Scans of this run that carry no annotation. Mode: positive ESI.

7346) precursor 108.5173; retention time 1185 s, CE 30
strong (>30%): 93.5334 67.1876 59.7607

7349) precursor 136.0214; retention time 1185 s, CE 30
strong (>30%): 136.0215 69.7771 71.3761 51.7279 130.2860 114.0475

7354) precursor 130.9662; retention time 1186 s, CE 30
strong (>30%): 70.9656 97.4247 87.6186 51.3910 60.4253 62.3630 69.1566

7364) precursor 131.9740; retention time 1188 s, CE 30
strong (>30%): 70.3028 126.1162 85.1148 94.6512 62.1951 95.7489 86.0965 85.5866 50.4024

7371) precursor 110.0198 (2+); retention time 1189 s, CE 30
strong (>30%): 69.9929 58.8412 97.4246 154.6192 67.7442 146.4652 50.8168 50.7703 102.4979 82.7072

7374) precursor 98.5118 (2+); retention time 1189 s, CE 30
strong (>30%): 81.0701 72.9376 87.0042
medium (5-30%): 113.9635 57.9354 79.0546 131.9743 70.0656 55.0548 88.0044 90.9475 56.9428 97.0094 70.0219 116.9951 71.0497 115.9641 53.0392 133.9744 55.9351 106.2612 116.9655 96.0091 57.0340 143.1248

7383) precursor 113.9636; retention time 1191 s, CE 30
strong (>30%): 68.8909 80.3388 60.6716 55.7485 66.4751 76.9763 52.3649 59.9865 73.2336 50.6379 69.4307

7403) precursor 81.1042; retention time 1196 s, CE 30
strong (>30%): 81.1043
medium (5-30%): 79.0545 53.0392 56.9655
weak (<5%): 65.9941

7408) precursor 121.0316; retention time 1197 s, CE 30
strong (>30%): 116.5226 63.1269 96.9523 54.1973 52.9402

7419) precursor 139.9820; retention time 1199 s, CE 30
strong (>30%): 116.9661 139.9823
medium (5-30%): 137.0196 66.0623 124.0563

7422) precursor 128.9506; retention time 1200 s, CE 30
strong (>30%): 71.0585 115.8495 125.8848 52.9743 123.8430

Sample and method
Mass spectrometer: Thermo Scientific Q Exactive Plus
Accession: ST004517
